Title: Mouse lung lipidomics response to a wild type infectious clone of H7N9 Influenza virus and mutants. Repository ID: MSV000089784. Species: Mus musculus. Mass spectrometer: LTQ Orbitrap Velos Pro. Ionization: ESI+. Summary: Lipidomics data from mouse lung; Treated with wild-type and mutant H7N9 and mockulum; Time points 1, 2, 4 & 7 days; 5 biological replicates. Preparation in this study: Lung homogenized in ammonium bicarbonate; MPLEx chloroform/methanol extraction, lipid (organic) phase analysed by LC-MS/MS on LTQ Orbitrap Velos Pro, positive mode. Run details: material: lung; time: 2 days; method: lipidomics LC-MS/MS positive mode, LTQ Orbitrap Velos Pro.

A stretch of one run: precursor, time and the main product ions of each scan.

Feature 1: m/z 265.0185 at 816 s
95.068 2
101.089 4
113.102 2
123.042 6
131.040 3
137.091 4
149.066 9
151.096 5
153.024 3
163.109 8
167.103 5
181.108 5
183.131 2
189.148 3
191.141 5
193.169 15
205.024 6
206.070 5
207.029 7
208.888 4
219.146 9
220.059 3
221.172 10
223.099 37
229.199 7
237.170 11
246.186 6
247.138 100

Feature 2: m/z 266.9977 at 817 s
99.043 5
123.089 11
125.153 5
140.993 5
149.069 3
154.090 3
155.073 15
161.146 5
165.082 6
169.043 21
178.143 3
183.117 4
185.139 5
191.226 6
193.209 5
195.240 3
207.124 5
209.122 8
210.037 6
211.031 63
221.219 8
223.199 4
225.199 11
231.163 17
239.131 8
248.311 8
249.187 100
250.158 6

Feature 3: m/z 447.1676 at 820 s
141.087 3
159.040 4
177.063 4
213.201 2
215.112 10
223.035 9
241.124 6
243.215 3
259.029 12
271.225 17
279.093 22
289.223 5
307.266 2
335.171 100
335.922 2
387.329 2
391.161 84
429.299 4
431.119 6

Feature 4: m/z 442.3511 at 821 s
109.121 6
123.130 6
125.131 3
137.146 6
144.166 4
145.059 17
151.160 8
163.141 3
165.148 4
221.243 14
239.222 50
242.276 5
245.267 17
263.212 15
269.174 4
270.298 10
271.153 20
281.329 5
316.305 4
337.255 3
365.317 5
379.284 19
383.276 47
397.276 100
398.284 4
407.291 7
424.347 16
425.384 13

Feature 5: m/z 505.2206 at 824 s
104.107 34
194.058 27
230.816 24
336.304 26
364.281 39
441.529 21
445.263 100
478.816 26

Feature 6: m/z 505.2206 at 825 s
283.096 2
362.277 8
363.373 8
364.233 14
407.359 3
417.267 3
441.875 6
444.429 7
445.333 12
446.234 3
447.297 6
449.236 5
459.199 5
460.348 5
463.426 2
469.237 5
485.307 4
486.374 22
487.297 79
488.293 100
489.415 2

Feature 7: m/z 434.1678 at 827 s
166.959 3
297.078 28
371.151 11
387.908 5
389.044 100
415.409 2
416.389 3

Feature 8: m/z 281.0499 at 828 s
97.114 2
121.134 3
138.940 2
151.117 3
165.009 2
169.128 3
179.116 4
181.225 3
195.106 2
211.186 7
221.098 34
223.066 2
225.259 3
235.238 10
239.196 4
245.225 17
246.166 6
253.319 4
263.230 100
264.177 9

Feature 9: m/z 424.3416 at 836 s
123.165 10
125.092 9
135.064 9
157.034 16
161.133 15
175.095 12
179.157 11
189.203 16
227.092 17
230.234 18
239.109 15
241.064 14
245.223 52
253.176 10
255.099 34
263.199 37
267.190 11
269.164 13
281.154 11
283.154 16
295.225 13
309.133 11
350.209 13
361.322 32
365.170 51
379.384 56
406.283 49
407.373 100

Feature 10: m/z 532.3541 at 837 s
100.112 3
103.039 4
375.170 74
391.272 4
431.233 100
472.875 6
487.295 53
532.351 16

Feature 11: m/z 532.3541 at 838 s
389.217 4
390.176 4
391.232 18
431.217 22
487.276 100
488.180 2
514.284 2
515.297 4

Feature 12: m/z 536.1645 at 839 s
104.107 8
147.065 5
149.044 56
167.055 13
184.072 25
221.083 13
223.062 10
225.042 4
239.094 6
281.050 76
299.060 100
326.964 7
341.017 9
344.975 24
355.070 2
359.027 15
415.035 43
417.857 3
476.868 4

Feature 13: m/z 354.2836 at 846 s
103.036 100
175.085 72
266.908 3
309.278 5
337.223 32

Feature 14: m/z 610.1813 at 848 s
149.044 16
167.055 3
184.072 21
221.083 27
225.042 3
239.093 15
266.997 5
281.050 15
285.008 30
299.060 20
344.974 6
355.068 100
400.982 11
415.034 9
418.992 8

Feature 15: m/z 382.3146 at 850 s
101.024 2
103.044 100
132.934 2
175.078 50
214.192 3
220.115 4
252.246 3
267.218 2
284.296 5
294.219 3
308.339 3
309.368 2
319.337 5
322.264 12
337.209 32
338.114 7
339.132 4
340.026 2
346.250 7
364.361 37
365.338 21
372.838 3

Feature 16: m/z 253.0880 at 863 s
111.051 3
121.102 7
123.053 6
133.145 2
137.091 5
139.086 7
146.965 4
151.153 9
165.066 4
169.011 7
175.042 6
177.058 3
179.112 7
183.114 8
189.167 4
192.950 17
194.986 51
197.086 8
207.222 8
209.011 5
210.193 5
210.998 70
211.858 4
217.201 20
225.197 8
235.203 100

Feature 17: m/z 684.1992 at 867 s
110.948 3
129.935 3
131.871 3
149.044 47
167.055 7
172.098 3
184.072 22
221.083 34
223.062 7
225.042 39
239.093 15
254.790 3
266.998 5
281.049 12
285.008 34
285.087 2
299.060 17
324.986 7
341.016 56
355.067 28
359.027 100
400.981 14
412.325 3
418.993 8
429.084 5
458.949 3
459.184 3
475.020 3

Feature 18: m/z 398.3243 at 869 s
85.023 9
147.070 5
183.129 4
184.173 5
199.120 6
209.128 5
219.188 12
227.106 9
237.228 6
255.231 3
269.183 3
271.247 6
272.150 7
287.250 3
296.136 3
299.110 36
317.139 3
319.242 8
327.342 5
335.357 14
338.132 7
339.231 100
340.296 9
341.222 4
353.273 46
362.054 6
380.233 20
381.277 16

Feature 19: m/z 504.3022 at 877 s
363.256 100
364.073 2
459.253 3
486.263 14
487.303 30

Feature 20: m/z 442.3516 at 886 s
239.278 5
242.151 4
270.209 3
271.212 28
379.278 7
383.386 4
396.410 3
397.267 100
424.321 10
425.349 9

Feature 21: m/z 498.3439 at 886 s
104.106 4
184.072 100
185.076 41
186.077 33
480.333 3

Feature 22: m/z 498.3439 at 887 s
184.028 69
185.029 29
186.021 25
435.330 4
453.245 6
478.449 4
480.363 100
481.375 7

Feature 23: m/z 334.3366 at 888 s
119.085 17
120.088 21
121.092 6
212.236 2
213.240 5
214.243 4
215.256 1
334.337 100

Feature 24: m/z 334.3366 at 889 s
99.053 9
100.963 16
111.113 9
113.128 48
120.065 57
121.135 12
123.062 10
139.060 8
153.183 7
169.182 8
179.168 6
211.261 6
213.207 73
214.144 82
221.116 6
253.160 13
271.152 24
274.252 10
276.188 10
289.224 44
290.128 8
292.283 6
296.178 11
302.261 6
305.094 9
316.331 100
317.317 50
325.163 8

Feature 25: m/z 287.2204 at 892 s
89.023 2
95.116 6
149.135 5
170.954 4
177.097 100
178.119 6
182.094 4
193.018 3
195.010 5
199.199 6
203.942 3
213.151 12
215.248 2
225.059 5
227.061 19
229.243 8
240.291 4
242.184 3
243.260 9
244.113 9
245.228 13
249.010 3
251.062 4
255.288 16
269.232 92
270.244 34
271.000 4

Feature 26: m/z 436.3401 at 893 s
282.294 4
288.971 2
307.167 16
373.338 3
376.323 3
391.229 100
417.746 2
418.377 12
419.391 3

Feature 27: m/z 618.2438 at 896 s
305.934 100
307.069 4
346.102 6
455.452 2
488.379 2
497.276 4
500.482 2
515.240 3
519.203 2
520.600 4
531.409 2
537.534 2
541.282 2
542.302 3
546.528 3
547.291 5
555.466 3
558.290 3
559.448 4
573.493 20
582.261 2
583.457 7
600.256 28
601.339 15

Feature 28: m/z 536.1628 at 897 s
147.065 5
149.044 58
167.055 13
184.073 3
221.083 13
223.062 12
225.041 4
239.094 7
281.050 81
299.060 100
326.964 5
341.016 10
344.975 25
355.067 3
359.027 16
415.035 45
417.853 2
476.871 4

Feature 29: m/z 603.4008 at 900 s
95.085 3
96.093 2
121.032 2
146.981 40
156.043 2
179.008 2
189.220 2
195.955 2
209.815 3
313.272 17
342.386 2
362.904 2
366.418 3
459.246 100
518.319 61
535.800 3

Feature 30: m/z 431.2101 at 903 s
95.025 16
98.984 81
140.986 7
149.042 3
161.072 12
161.095 5
208.952 11
210.950 6
225.043 44
225.066 23
281.128 3
311.293 7
312.298 2
337.191 6
343.013 5
361.025 8
431.209 100
